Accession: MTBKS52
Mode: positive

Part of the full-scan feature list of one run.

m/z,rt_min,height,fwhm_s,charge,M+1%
219.028,0.88,1.8e2,6,-,-
455.115,0.90,6.7e2,3,-,-
293.061,0.90,7.8e2,2,-,-
490.180,0.92,4.3e2,4,-,-
685.237,0.92,1.5e2,2,1,42
543.128,0.93,1.2e3,3,1,23
348.066,0.93,1.1e3,2,1,19
276.118,0.93,6.9e2,3,-,-
325.111,0.93,6.2e2,2,-,-
335.063,0.93,5.0e2,2,-,-
343.123,0.93,3.6e2,3,-,-
116.069,0.93,3.0e2,3,-,-
127.038,0.93,2.8e2,3,-,-
277.113,0.93,2.1e2,4,-,-
145.050,0.93,1.8e2,3,-,-
123.055,0.93,1.6e2,2,-,-
325.038,0.93,1.5e2,2,-,-
706.183,0.93,1.4e2,3,-,-
1047.295,0.93,1.3e2,2,1,52
163.059,0.93,1.1e2,3,-,-
136.063,0.93,8.3e1,2,-,-
503.206,0.94,2.5e2,3,1,23
1407.432,0.94,1.8e2,3,1,79
161.093,0.94,1.6e2,4,-,-
484.116,0.94,1.6e2,3,1,24
1750.549,0.94,1.1e2,3,-,-
381.064,0.95,3.9e3,10,-,-
382.075,0.95,1.4e3,6,-,-
383.076,0.95,1.1e3,7,1,16
723.196,0.95,6.7e2,4,1,29
365.103,0.95,5.3e2,6,1,18
1065.313,0.95,3.3e2,3,1,37
643.169,0.95,1.1e2,4,-,-
381.647,0.95,1.1e2,2,-,-
613.155,0.95,9.7e1,3,-,-
738.156,0.95,9.0e1,5,1,71
696.218,0.95,8.5e1,3,1,45
460.202,0.96,4.0e2,3,1,16
118.085,0.96,3.0e2,4,-,-
797.132,0.96,9.7e1,7,-,-
242.989,0.98,5.5e2,3,-,-
277.030,0.98,2.4e2,6,-,-
859.118,0.98,1.3e2,7,1,35
517.006,0.99,1.8e2,8,-,-
623.057,0.99,1.7e2,3,1,27
280.946,0.99,1.1e2,3,-,-
276.120,1.23,1.4e2,4,-,-
118.086,1.33,1.9e2,3,-,-
348.065,1.34,1.1e3,3,1,20
484.116,1.34,2.9e2,4,-,-
277.032,1.34,1.8e2,4,-,-
161.093,1.34,1.1e2,2,-,-
364.066,1.34,9.4e1,3,-,-
146.092,1.34,8.3e1,2,-,-
185.009,1.35,1.1e2,5,-,-
150.058,1.44,1.7e2,6,1,8
133.033,1.44,9.1e1,6,-,-
242.991,1.50,2.6e2,4,-,-
169.012,1.51,2.4e2,4,-,-
227.017,1.51,1.5e2,4,-,-
113.024,1.51,1.0e2,4,1,7
449.972,1.51,9.2e1,4,-,-
393.981,1.52,2.9e2,4,1,18
437.973,1.52,1.9e2,5,-,-
139.002,1.53,2.2e2,5,1,12
129.018,1.53,2.2e2,5,-,-
215.016,1.53,1.3e2,5,1,8
111.008,1.53,9.0e1,5,-,-
438.981,1.54,1.9e2,4,-,-
337.088,1.56,1.5e2,5,2,33
123.043,1.81,3.4e2,7,-,-
643.167,1.82,3.9e2,3,1,28
322.082,1.83,4.1e2,3,2,32
514.125,1.83,1.0e2,3,-,-
330.062,1.83,1.4e2,4,-,-
332.133,1.84,2.7e2,4,1,19
113.035,1.85,8.1e1,3,-,-
613.160,1.89,5.8e2,4,1,31
101.022,1.89,1.9e2,5,1,8
407.997,1.89,1.3e2,4,-,-
183.085,1.89,1.1e2,5,-,-
182.077,1.89,6.6e2,5,-,-
165.053,1.89,4.9e2,8,1,16
307.077,1.89,4.4e2,4,2,33
136.075,1.89,2.8e2,5,1,11
484.114,1.89,1.6e2,3,1,22
346.055,1.89,1.4e2,3,-,-
147.045,1.89,1.2e2,4,-,-
308.083,1.89,1.2e2,3,1,16
355.077,1.89,1.1e2,3,-,-
130.050,1.89,8.5e1,8,1,14
132.100,1.96,4.0e2,4,-,-
348.068,1.96,2.9e2,3,-,-
269.107,1.99,4.2e2,3,-,-
136.061,1.99,3.7e2,4,-,-
132.097,2.05,5.9e2,3,-,-
152.058,2.05,1.7e2,4,-,-
284.097,2.05,9.9e1,3,-,-
346.115,2.11,1.4e2,4,1,20
229.154,2.16,1.2e2,7,-,-
261.143,2.20,1.1e2,4,-,-
335.136,2.27,8.4e1,2,-,-
538.127,2.31,1.1e2,4,1,23
305.120,2.44,1.1e2,2,-,-
167.089,2.55,2.0e2,3,-,-
121.083,2.55,1.8e2,3,-,-
131.049,2.55,8.8e1,3,-,-
368.100,2.62,1.3e2,4,1,22
281.150,2.67,1.1e2,3,-,-
242.101,2.71,9.2e1,3,-,-
220.116,2.71,4.4e2,3,1,15
308.092,2.71,1.2e2,3,1,11
219.133,2.73,1.9e2,3,-,-
404.148,2.77,1.1e2,4,-,-
259.043,2.78,1.1e2,4,-,-
308.093,2.78,9.3e1,3,-,-
219.052,2.85,1.4e2,3,-,-
203.140,2.86,1.3e2,3,-,-
363.160,2.91,8.3e1,4,-,-
474.172,2.93,5.7e2,3,1,25
298.098,3.04,1.4e2,4,-,-
501.122,3.05,3.2e2,3,1,25
231.172,3.09,9.9e1,3,-,-
235.143,3.10,2.9e2,3,-,-
229.154,3.11,9.1e1,6,-,-
448.191,3.14,7.6e2,3,1,25
205.096,3.20,4.7e2,3,-,-
189.074,3.20,1.8e2,3,1,22
411.092,3.22,8.5e1,2,-,-
307.169,3.24,1.7e2,5,1,23
562.251,3.26,1.0e2,4,-,-
561.236,3.26,3.0e2,3,-,-
265.155,3.35,1.0e2,3,-,-
231.170,3.36,2.4e2,3,1,14
787.231,3.47,8.4e1,2,-,-
611.166,3.51,1.4e2,3,-,-
347.130,3.55,3.4e2,3,-,-
563.138,3.60,1.8e2,3,1,33
580.140,3.60,1.5e2,4,-,-
582.152,3.61,2.4e3,3,1,28
1161.291,3.61,2.9e2,3,1,56
603.131,3.61,1.7e2,3,1,25
613.139,3.61,1.1e2,4,1,20
579.133,3.62,9.7e1,3,-,-
438.190,3.64,1.5e2,4,-,-
177.055,3.65,1.5e2,5,-,-
293.117,3.68,8.6e1,2,-,-
401.160,3.71,1.2e2,3,-,-
743.202,3.71,8.9e1,3,-,-
243.048,3.72,9.0e1,4,-,-
408.183,3.76,1.1e2,3,-,-
595.162,3.78,2.4e2,4,-,-
582.152,3.80,5.0e3,4,1,34
1741.440,3.80,4.9e2,3,1,83
563.137,3.80,3.4e2,3,1,35
1183.279,3.80,1.4e2,4,1,50
583.368,3.80,1.4e2,3,-,-
1214.205,3.80,1.2e2,3,1,118
1161.296,3.81,4.2e2,3,1,54
580.141,3.81,3.1e2,4,-,-
613.140,3.81,1.9e2,7,1,31
603.130,3.81,1.9e2,8,1,30
582.686,3.81,1.3e2,2,-,-
581.858,3.81,9.3e1,3,-,-
579.134,3.81,2.3e2,4,-,-
408.178,3.86,1.6e2,3,-,-
406.163,3.86,1.2e2,11,1,23
245.186,3.87,1.8e2,3,-,-
422.162,3.87,1.3e2,3,-,-
1146.302,3.88,9.5e1,2,-,-
566.156,3.89,2.2e3,3,1,27
547.145,3.89,2.3e2,4,-,-
587.137,3.89,1.4e2,4,-,-
463.177,3.92,8.3e1,2,1,24
612.166,3.93,3.9e3,3,1,32
449.106,3.93,3.9e2,3,-,-
610.150,3.93,2.5e2,3,-,-
633.142,3.93,1.9e2,4,1,38
643.151,3.93,1.6e2,4,1,30
664.070,3.93,1.5e2,4,-,-
665.078,3.93,1.4e2,3,-,-
1274.224,3.93,1.3e2,3,1,98
515.136,3.95,1.9e2,3,1,27
727.206,3.97,2.1e2,3,1,34
422.157,3.98,1.2e2,3,-,-
291.173,3.98,1.2e2,2,-,-
595.166,4.01,2.3e2,4,1,34
337.054,4.01,1.4e2,5,-,-
209.154,4.03,1.1e2,3,-,-
652.804,4.03,1.8e2,3,2,64
1182.212,4.05,1.4e2,3,1,87
1693.452,4.06,4.6e2,3,1,81
1129.299,4.06,4.2e2,2,1,56
587.138,4.06,2.1e2,6,1,33
1151.282,4.06,1.7e2,3,1,64
565.718,4.06,1.0e2,3,-,-
567.155,4.07,1.9e3,3,1,20
547.142,4.07,5.9e2,3,1,32
566.862,4.07,1.9e2,2,-,-
566.670,4.07,1.7e2,4,-,-
956.129,4.08,1.1e2,3,1,91
1294.199,4.08,1.1e2,2,-,-
925.200,4.08,9.5e1,3,1,46
727.207,4.08,9.2e1,4,1,42
437.986,4.08,9.0e1,5,-,-
340.069,4.09,1.1e3,3,-,-
341.081,4.09,2.6e2,3,-,-
730.047,4.09,2.2e2,3,1,66
1068.112,4.09,1.3e2,2,1,86
450.107,4.12,7.4e2,4,1,24
448.100,4.12,1.3e2,2,-,-
431.094,4.12,8.4e1,3,-,-
773.186,4.15,1.2e2,4,-,-
566.155,4.16,3.1e3,4,1,30
547.143,4.16,3.7e2,5,1,32
587.133,4.16,2.1e2,7,1,29
1129.300,4.16,1.5e2,3,1,47
587.141,4.17,2.0e2,6,1,32
1151.283,4.17,1.3e2,4,1,59
181.051,4.19,9.6e1,3,-,-
595.162,4.22,2.2e3,3,-,-
649.079,4.28,1.5e2,4,-,-
596.170,4.29,4.0e3,3,1,32
433.112,4.29,4.7e2,3,1,26
648.078,4.29,2.0e2,4,-,-
1211.306,4.29,1.2e2,2,1,67
617.143,4.30,2.6e2,6,1,33
1242.242,4.30,1.5e2,4,1,96
597.918,4.30,9.6e1,4,-,-
480.220,4.34,8.8e2,3,1,27
758.200,4.39,3.5e3,3,1,31
779.179,4.39,1.6e2,3,1,33
179.070,4.39,1.3e2,3,-,-
811.124,4.39,8.9e1,3,-,-
756.189,4.40,1.1e2,3,-,-
787.199,4.42,9.5e3,3,-,-
626.181,4.42,3.7e3,3,1,31
788.212,4.42,3.6e3,3,1,32
482.235,4.42,8.4e2,3,1,29
463.123,4.42,2.1e2,3,1,29
647.155,4.42,1.7e2,4,-,-
678.085,4.42,1.2e2,3,-,-
1411.383,4.42,1.2e2,2,-,-
809.194,4.42,1.0e2,3,1,57
483.236,4.43,1.9e2,6,-,-
679.092,4.43,1.1e2,3,1,27
819.197,4.43,1.1e2,4,1,44
678.093,4.44,1.0e2,4,-,-
801.180,4.44,8.5e1,6,1,54
535.142,4.45,6.6e2,4,1,28
535.145,4.46,6.2e2,3,1,30
480.220,4.46,7.7e2,3,1,28
737.084,4.49,8.4e1,4,-,-
771.218,4.51,1.3e2,3,1,40
653.135,4.52,1.5e2,4,1,36
801.216,4.52,1.1e2,5,1,75
683.144,4.53,1.2e3,3,1,32
596.174,4.53,1.1e2,5,1,44
279.172,4.55,1.1e2,3,1,20
433.111,4.56,6.3e2,3,1,24
609.184,4.58,8.2e1,3,1,32
787.206,4.59,1.6e2,4,-,-
581.148,4.62,8.4e1,4,1,26
347.167,4.63,2.6e2,3,-,-
339.068,4.64,6.5e2,3,-,-
341.135,4.65,2.0e2,3,-,-
543.183,4.65,1.4e2,2,-,-
669.168,4.65,1.2e2,3,-,-
503.188,4.66,7.6e2,3,1,28
311.128,4.66,2.4e2,3,-,-
323.126,4.66,1.6e2,4,1,23
520.192,4.66,8.5e1,3,-,-
757.195,4.67,6.6e2,3,1,37
593.151,4.67,1.8e2,4,1,35
787.207,4.68,2.6e2,4,1,39
147.044,4.68,1.2e2,3,-,-
331.156,4.69,1.3e2,3,-,-
463.122,4.72,4.7e2,3,1,24
449.106,4.74,6.3e2,3,1,25
339.071,4.75,3.1e2,4,-,-
655.188,4.75,1.0e2,4,-,-
321.058,4.77,2.7e2,3,1,18
479.118,4.77,1.7e2,3,-,-
823.207,4.85,1.9e2,3,-,-
801.206,4.85,1.1e4,2,-,-
802.227,4.85,5.0e3,3,1,32
177.054,4.85,1.0e2,4,-,-
855.139,4.85,8.5e1,3,-,-
741.200,4.86,5.6e3,3,1,37
331.076,4.87,1.0e3,3,1,23
493.130,4.87,9.4e2,3,1,28
1571.435,4.87,9.1e1,3,-,-
772.213,4.88,6.0e3,4,1,34
825.134,4.88,1.2e2,4,1,47
1541.430,4.88,1.1e2,4,1,79
793.195,4.89,2.0e2,4,1,57
655.184,4.91,6.0e2,3,1,29
347.074,4.91,2.0e2,4,-,-
385.126,4.91,1.2e2,4,1,38
509.124,4.91,1.1e2,3,-,-
301.072,4.93,1.1e2,3,-,-
207.067,4.94,8.3e1,3,-,-
515.153,4.95,3.5e2,4,-,-
182.191,4.98,1.0e2,3,-,-
671.187,5.00,1.3e2,6,1,34
569.312,5.03,9.0e1,4,2,58
639.188,5.04,1.9e3,3,1,33
609.180,5.07,1.6e2,3,1,38
655.183,5.07,8.5e1,4,-,-
347.076,5.09,1.1e2,3,-,-
577.153,5.10,7.1e2,3,1,37
625.174,5.12,5.8e2,4,1,30
447.184,5.12,2.7e2,5,1,19
741.201,5.12,8.0e2,4,1,39
317.027,5.12,1.1e2,5,-,-
569.183,5.14,8.9e1,4,-,-
787.206,5.15,8.3e1,4,-,-
801.221,5.16,3.0e2,3,1,42
158.962,5.16,8.6e1,16,-,-
771.212,5.17,8.5e2,4,1,42
353.083,5.24,6.5e2,3,1,22
859.189,5.26,8.1e2,4,1,46
985.258,5.29,2.1e3,3,1,47
1038.171,5.29,1.4e2,5,-,-
496.132,5.29,1.4e2,5,-,-
1007.243,5.29,8.9e1,3,-,-
493.112,5.30,4.7e3,2,-,-
494.125,5.30,2.3e3,3,-,-
495.139,5.30,6.4e2,4,-,-
331.079,5.30,1.6e2,3,1,20
492.126,5.30,1.5e2,5,-,-
829.181,5.31,1.4e2,6,1,49
757.195,5.31,8.4e1,4,1,35
214.181,5.32,1.9e2,4,1,19
464.122,5.33,1.6e2,3,-,-
463.120,5.34,6.1e2,4,1,24
507.116,5.34,1.0e2,4,1,38
659.193,5.46,9.9e1,4,-,-
744.217,5.50,1.3e2,4,-,-
831.226,5.50,5.6e2,3,1,43
331.082,5.51,9.6e1,4,-,-
493.131,5.52,6.7e2,4,1,32
719.216,5.53,1.5e3,4,1,35
515.150,5.53,4.2e2,4,1,30
759.210,5.53,2.7e2,4,1,39
754.254,5.53,1.8e2,4,-,-
746.199,5.53,9.1e1,4,-,-
689.205,5.54,9.7e2,4,1,37
801.220,5.56,1.1e2,3,1,45
659.191,5.64,1.5e2,5,-,-
719.217,5.65,1.4e2,4,-,-
801.221,5.67,4.6e2,4,1,50
771.245,5.68,9.6e1,4,-,-
567.169,5.70,1.3e2,3,1,29
689.205,5.72,1.0e3,4,1,37
773.252,5.73,9.1e1,4,1,50
771.213,5.74,1.3e2,5,1,47
411.035,5.78,4.6e2,4,1,20
331.082,5.78,8.5e1,5,-,-
579.133,5.81,1.8e2,4,1,32
557.165,5.83,3.3e2,5,1,31
699.194,6.05,1.6e2,5,1,38
699.188,6.05,1.5e2,4,-,-
689.208,6.13,2.3e2,5,1,31
557.165,6.22,1.2e2,5,1,26
689.204,6.28,8.2e1,6,-,-
430.127,6.30,8.8e1,5,1,44
399.195,6.32,1.3e2,6,-,-
873.180,6.38,1.4e2,6,1,52
761.226,6.39,2.4e3,6,1,38
557.162,6.39,9.9e2,5,1,33
801.221,6.39,6.2e2,6,1,40
796.264,6.39,4.8e2,5,1,37
1579.462,6.39,1.4e2,5,1,93
824.298,6.39,1.3e2,6,1,45
599.304,6.98,8.3e1,6,-,-
331.079,7.05,6.4e2,7,1,22
527.153,7.09,3.2e2,7,1,30
713.378,7.13,1.8e2,2,1,40
149.133,7.13,9.4e1,7,-,-
351.211,7.14,8.4e2,7,1,24
275.197,7.14,7.4e2,7,1,24
293.210,7.14,4.7e2,6,1,26
711.372,7.14,3.5e2,6,-,-
195.138,7.14,1.9e2,7,1,20
679.437,7.14,1.3e2,7,1,41
383.150,7.14,1.0e2,8,-,-
710.367,7.15,3.9e2,7,-,-
364.133,7.15,1.6e2,8,1,31
527.154,7.28,2.2e2,8,1,33
158.962,7.44,1.2e2,140,-,-
165.128,7.49,8.3e1,10,-,-
353.226,7.56,9.5e2,9,1,24
714.399,7.56,6.5e2,8,1,70
277.215,7.56,4.0e2,8,1,22
717.408,7.56,2.7e2,8,1,43
149.132,7.56,1.4e2,8,1,19
307.087,7.56,1.1e2,8,-,-
507.367,7.56,1.1e2,7,1,35
387.169,7.56,8.5e1,9,-,-
